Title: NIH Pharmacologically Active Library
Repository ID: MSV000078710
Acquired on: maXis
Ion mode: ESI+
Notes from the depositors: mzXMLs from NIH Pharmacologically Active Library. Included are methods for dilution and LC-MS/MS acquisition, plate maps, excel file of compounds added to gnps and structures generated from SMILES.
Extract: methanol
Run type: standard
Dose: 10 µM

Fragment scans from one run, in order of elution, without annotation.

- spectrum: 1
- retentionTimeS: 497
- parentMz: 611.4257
"#","Product m/z","INTENSITY"
"1","117.0945","2"
"2","173.0631","2"
"3","210.1343","2"
"4","217.1333","3"
"5","223.8656","2"
"6","417.3999","2"
"7","472.0428","2"
"8","517.6781","2"
"9","608.4512","3"
"10","611.4193","100"
$$$$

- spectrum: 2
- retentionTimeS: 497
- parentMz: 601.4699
"#","Product m/z","INTENSITY"
"1","56.9247","6"
"2","143.0885","6"
"3","197.0052","6"
"4","328.1615","45"
"5","329.1688","18"
"6","491.3404","6"
"7","505.2775","8"
"8","559.8669","7"
"9","599.4445","6"
"10","601.4637","100"
$$$$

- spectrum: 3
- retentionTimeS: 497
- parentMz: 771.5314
"#","Product m/z","INTENSITY"
"1","108.0814","100"
"2","109.0770","58"
"3","194.1411","20"
"4","439.2030","49"
"5","495.2579","43"
"6","496.2718","21"
"7","608.3807","18"
"8","663.4327","20"
"9","685.4344","29"
"10","771.5317","34"
$$$$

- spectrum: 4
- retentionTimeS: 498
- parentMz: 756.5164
"#","Product m/z","INTENSITY"
"1","64.9146","29"
"2","94.0676","89"
"3","95.0564","34"
"4","612.4097","32"
"5","622.4242","36"
"6","685.3260","32"
"7","685.4380","100"
"8","686.4429","32"
"9","721.4601","33"
"10","753.1547","30"
$$$$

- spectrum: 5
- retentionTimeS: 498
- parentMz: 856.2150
"#","Product m/z","INTENSITY"
"1","158.0074","20"
"2","190.1599","24"
"3","216.0671","16"
"4","283.0401","22"
"5","355.0646","19"
"6","356.0715","18"
"7","495.4386","15"
"8","685.4363","18"
"9","853.5530","16"
"10","856.2050","100"
$$$$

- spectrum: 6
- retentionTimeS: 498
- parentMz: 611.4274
"#","Product m/z","INTENSITY"
"1","123.1194","1"
"2","142.0664","1"
"3","284.9978","1"
"4","329.2230","1"
"5","579.9254","1"
"6","603.1451","1"
"7","605.0040","1"
"8","609.3644","2"
"9","609.4067","2"
"10","611.4231","100"
$$$$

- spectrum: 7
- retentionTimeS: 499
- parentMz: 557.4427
"#","Product m/z","INTENSITY"
"1","136.0978","55"
"2","154.1581","49"
"3","189.1675","46"
"4","218.8462","65"
"5","245.1896","52"
"6","337.1171","50"
"7","510.4707","49"
"8","519.3769","75"
"9","554.8666","48"
"10","555.4446","100"
$$$$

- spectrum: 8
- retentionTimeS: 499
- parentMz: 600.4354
"#","Product m/z","INTENSITY"
"1","173.1549","53"
"2","213.1482","19"
"3","216.9805","21"
"4","228.2191","19"
"5","249.0913","21"
"6","328.1612","100"
"7","343.0852","20"
"8","407.2876","20"
"9","502.4086","20"
"10","555.3449","24"
$$$$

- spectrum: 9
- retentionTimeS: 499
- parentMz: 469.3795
"#","Product m/z","INTENSITY"
"1","119.0893","40"
"2","120.0787","36"
"3","163.1648","40"
"4","184.8888","36"
"5","199.1590","45"
"6","229.0738","40"
"7","287.1810","62"
"8","297.1530","48"
"9","446.7772","40"
"10","469.3835","100"
$$$$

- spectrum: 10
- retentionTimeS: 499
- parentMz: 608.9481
"#","Product m/z","INTENSITY"
"1","115.1105","67"
"2","149.1435","66"
"3","158.9593","100"
"4","195.1127","76"
"5","243.9725","79"
"6","274.0930","76"
"7","503.3236","96"
"8","557.4858","79"
"9","600.0452","67"
"10","600.2744","76"
$$$$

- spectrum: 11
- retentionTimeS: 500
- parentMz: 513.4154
"#","Product m/z","INTENSITY"
"1","163.1167","10"
"2","163.1424","13"
"3","226.9042","10"
"4","233.2256","10"
"5","328.1372","10"
"6","335.2745","10"
"7","341.3257","9"
"8","472.2357","9"
"9","511.4006","15"
"10","513.4084","100"
$$$$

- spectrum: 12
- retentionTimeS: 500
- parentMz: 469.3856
"#","Product m/z","INTENSITY"
"1","77.0019","14"
"2","129.9962","19"
"3","132.0923","13"
"4","147.0872","15"
"5","160.1234","14"
"6","233.2043","14"
"7","264.3133","14"
"8","312.3037","15"
"9","467.3560","14"
"10","469.3861","100"
$$$$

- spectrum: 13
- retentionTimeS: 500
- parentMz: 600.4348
"#","Product m/z","INTENSITY"
"1","90.9746","47"
"2","117.0965","53"
"3","173.1508","100"
"4","175.1219","45"
"5","369.2601","77"
"6","487.3120","51"
"7","517.3670","49"
"8","574.3938","61"
"9","597.4229","60"
"10","598.3846","61"
$$$$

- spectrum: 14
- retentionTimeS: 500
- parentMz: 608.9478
"#","Product m/z","INTENSITY"
"1","147.1137","67"
"2","173.1529","100"
"3","255.1655","72"
"4","274.7362","61"
"5","468.6628","66"
"6","509.0872","72"
"7","573.7214","63"
"8","605.5823","70"
"9","606.4083","75"
"10","607.4000","96"
$$$$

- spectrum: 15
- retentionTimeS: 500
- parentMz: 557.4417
"#","Product m/z","INTENSITY"
"1","143.0837","27"
"2","144.0782","30"
"3","190.1517","34"
"4","399.3857","32"
"5","423.3862","36"
"6","545.8650","27"
"7","554.5649","27"
"8","555.4388","31"
"9","555.4796","37"
"10","557.4391","100"
$$$$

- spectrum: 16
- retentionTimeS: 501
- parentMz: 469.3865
"#","Product m/z","INTENSITY"
"1","161.1349","13"
"2","246.1444","13"
"3","263.8864","11"
"4","275.0497","11"
"5","287.1852","14"
"6","311.2951","11"
"7","349.9955","11"
"8","417.6601","14"
"9","467.2937","11"
"10","469.3853","100"
$$$$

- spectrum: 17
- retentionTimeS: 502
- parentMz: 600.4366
"#","Product m/z","INTENSITY"
"1","101.0619","59"
"2","117.0901","52"
"3","118.0916","61"
"4","173.1513","100"
"5","210.1083","53"
"6","275.2016","50"
"7","283.2665","52"
"8","311.2460","53"
"9","427.3269","50"
"10","598.3712","79"
$$$$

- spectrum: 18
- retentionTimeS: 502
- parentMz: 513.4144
"#","Product m/z","INTENSITY"
"1","121.0996","17"
"2","123.9747","17"
"3","149.0562","17"
"4","215.0705","17"
"5","226.1793","16"
"6","338.2074","18"
"7","479.3396","17"
"8","496.4713","16"
"9","511.3911","35"
"10","513.4099","100"
$$$$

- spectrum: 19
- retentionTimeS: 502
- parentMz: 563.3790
"#","Product m/z","INTENSITY"
"1","107.9731","13"
"2","118.0634","14"
"3","226.9463","19"
"4","249.1575","12"
"5","402.3985","12"
"6","522.3700","12"
"7","560.4274","14"
"8","561.3672","17"
"9","561.4103","30"
"10","563.3744","100"
$$$$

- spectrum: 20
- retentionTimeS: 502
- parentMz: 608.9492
"#","Product m/z","INTENSITY"
"1","108.0786","100"
"2","115.1055","95"
"3","240.1579","54"
"4","285.0159","54"
"5","299.0674","55"
"6","300.0664","58"
"7","577.4317","61"
"8","606.4398","77"
"9","607.3880","74"
"10","607.4344","54"
$$$$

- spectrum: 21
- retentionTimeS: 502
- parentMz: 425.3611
"#","Product m/z","INTENSITY"
"1","121.0994","11"
"2","158.0997","13"
"3","202.1700","11"
"4","250.1667","12"
"5","264.0542","12"
"6","353.6872","11"
"7","386.4690","12"
"8","391.2665","16"
"9","423.3248","28"
"10","425.3557","100"
$$$$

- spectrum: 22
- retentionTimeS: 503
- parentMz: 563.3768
"#","Product m/z","INTENSITY"
"1","158.9593","23"
"2","508.8037","20"
"3","521.3231","19"
"4","522.3156","28"
"5","545.3656","20"
"6","560.4861","25"
"7","561.3679","26"
"8","561.3802","21"
"9","561.4005","34"
"10","563.3799","100"
$$$$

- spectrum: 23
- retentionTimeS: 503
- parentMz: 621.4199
"#","Product m/z","INTENSITY"
"1","96.0786","12"
"2","179.0841","12"
"3","311.2863","19"
"4","358.3739","12"
"5","398.0936","13"
"6","414.8779","13"
"7","618.4565","15"
"8","619.4212","18"
"9","619.4778","13"
"10","621.4161","100"
$$$$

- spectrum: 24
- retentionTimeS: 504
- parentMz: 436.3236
"#","Product m/z","INTENSITY"
"1","351.2196","4"
"2","364.2301","6"
"3","365.2292","3"
"4","380.2548","19"
"5","381.2624","7"
"6","406.2691","7"
"7","420.2878","14"
"8","421.2939","7"
"9","422.3028","3"
"10","436.3196","100"
$$$$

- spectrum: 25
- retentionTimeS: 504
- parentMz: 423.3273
"#","Product m/z","INTENSITY"
"1","365.2466","5"
"2","366.2503","4"
"3","367.2489","4"
"4","377.2538","4"
"5","391.2570","4"
"6","391.2988","4"
"7","393.2738","8"
"8","407.2923","14"
"9","408.2950","8"
"10","423.3245","100"
$$$$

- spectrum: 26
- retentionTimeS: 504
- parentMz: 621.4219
"#","Product m/z","INTENSITY"
"1","194.2048","13"
"2","196.8096","11"
"3","233.0736","12"
"4","239.0948","14"
"5","391.2025","11"
"6","562.4361","11"
"7","579.3801","17"
"8","619.4095","33"
"9","619.5355","11"
"10","621.4141","100"
$$$$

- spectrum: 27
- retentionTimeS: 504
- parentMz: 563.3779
"#","Product m/z","INTENSITY"
"1","131.0832","15"
"2","158.9583","13"
"3","215.1785","14"
"4","226.9522","21"
"5","263.9251","14"
"6","524.3696","13"
"7","561.3721","22"
"8","561.3843","33"
"9","561.4867","17"
"10","563.3734","100"
$$$$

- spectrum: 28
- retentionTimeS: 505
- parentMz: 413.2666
"#","Product m/z","INTENSITY"
"1","135.1175","54"
"2","185.1148","100"
"3","200.1463","53"
"4","214.9858","53"
"5","265.1747","61"
"6","335.9891","57"
"7","395.3151","56"
"8","398.3464","93"
"9","410.3766","54"
"10","411.4356","54"
$$$$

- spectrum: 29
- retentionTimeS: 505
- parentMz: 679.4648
"#","Product m/z","INTENSITY"
"1","209.0319","18"
"2","383.1392","28"
"3","439.2014","39"
"4","440.2088","20"
"5","495.2641","36"
"6","496.2721","19"
"7","551.3263","24"
"8","677.4410","30"
"9","677.4837","21"
"10","679.4620","100"
$$$$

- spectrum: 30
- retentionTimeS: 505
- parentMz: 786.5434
"#","Product m/z","INTENSITY"
"1","108.0806","20"
"2","122.0761","24"
"3","122.0967","100"
"4","123.0906","63"
"5","124.0846","28"
"6","282.9684","24"
"7","551.3293","41"
"8","607.4105","29"
"9","784.2187","21"
"10","786.5360","44"
$$$$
